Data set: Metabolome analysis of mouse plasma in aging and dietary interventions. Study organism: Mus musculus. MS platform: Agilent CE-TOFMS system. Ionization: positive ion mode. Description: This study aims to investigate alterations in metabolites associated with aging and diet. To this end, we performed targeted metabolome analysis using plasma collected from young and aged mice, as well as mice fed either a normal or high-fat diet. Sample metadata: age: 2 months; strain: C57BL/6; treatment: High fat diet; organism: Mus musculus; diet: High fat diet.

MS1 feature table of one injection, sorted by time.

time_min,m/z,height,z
36.52,245.578,2.3e3,-
36.52,531.392,2.3e3,-
36.53,398.112,7.7e3,-
36.53,66.254,7.0e3,-
36.53,387.611,3.8e3,-
36.54,379.619,2.5e3,-
36.54,253.566,2.3e3,-
36.56,284.108,4.2e3,-
36.57,289.262,2.2e3,-
36.58,297.576,2.5e3,-
36.59,310.237,4.7e3,-
36.59,457.353,3.1e3,-
36.60,66.446,5.5e3,-
36.60,66.766,3.6e3,-
36.60,97.173,3.6e3,-
36.61,337.091,5.1e3,-
36.61,215.085,2.2e3,-
36.62,311.254,7.8e3,-
36.62,93.376,3.5e3,-
36.62,385.291,3.3e3,-
36.62,336.106,2.6e3,-
36.64,169.037,4.5e3,-
36.67,229.070,8.2e3,1
36.67,297.245,4.8e3,-
36.67,151.095,4.0e3,-
36.67,171.091,2.9e3,-
36.69,66.993,3.1e3,-
36.70,151.061,3.9e3,-
36.70,377.329,3.3e3,-
36.70,67.219,3.1e3,-
36.70,267.235,2.2e3,-
36.71,269.058,6.0e3,-
36.71,253.078,5.6e3,-
36.71,112.028,5.4e3,-
36.71,66.643,4.4e3,-
36.72,183.211,2.6e3,-
36.72,67.394,2.5e3,-
36.72,64.923,2.2e3,-
36.73,107.069,5.0e3,-
36.73,66.823,3.5e3,-
36.74,66.465,5.3e3,-
36.76,164.052,2.4e3,-
36.78,105.055,8.0e3,-
36.78,195.038,6.6e3,-
36.78,66.738,4.0e3,-
36.78,97.216,2.5e3,-
36.79,158.053,5.9e3,-
36.79,158.083,4.3e3,-
36.80,68.997,5.7e3,-
36.80,163.021,3.1e3,-
36.80,51.106,2.5e3,-
36.80,67.418,2.3e3,-
36.82,66.851,3.5e3,-
36.83,253.084,2.7e3,-
36.84,207.054,2.5e3,-
36.84,219.062,2.3e3,-
36.86,163.025,3.1e3,-
36.87,66.625,4.5e3,-
36.87,64.979,2.7e3,-
36.87,67.488,2.3e3,-
36.88,68.022,3.7e3,-
36.90,66.230,8.3e3,-
36.90,153.007,8.1e3,-
36.90,116.986,7.9e3,-
36.90,161.038,7.1e3,-
36.90,165.063,6.9e3,-
36.90,153.035,6.6e3,-
36.90,134.997,6.5e3,-
36.90,219.055,5.4e3,-
36.90,162.991,5.0e3,-
36.90,151.094,4.7e3,-
36.90,163.019,4.0e3,-
36.90,135.028,3.8e3,-
36.90,84.963,3.4e3,-
36.90,134.039,3.3e3,-
36.91,195.032,6.9e3,-
36.91,66.352,6.3e3,-
36.91,83.149,2.7e3,-
36.91,84.959,2.4e3,-
36.94,66.634,4.7e3,-
36.94,125.078,2.8e3,-
36.96,68.017,3.8e3,-
36.96,377.329,3.2e3,-
36.97,67.475,2.2e3,-
36.97,64.830,2.2e3,-
36.99,75.051,8.4e3,-
36.99,267.228,2.3e3,-
37.00,64.923,2.3e3,-
37.01,112.027,2.4e3,-
37.01,182.033,2.3e3,-
37.02,66.286,7.0e3,-
37.02,203.078,2.2e3,-
37.03,66.371,6.1e3,-
37.09,107.069,3.9e3,-
37.13,66.691,4.1e3,-
37.13,64.015,2.8e3,-
37.14,129.033,8.1e3,-
37.14,66.446,5.7e3,-
37.17,425.219,7.4e3,-
37.18,165.015,2.2e3,-
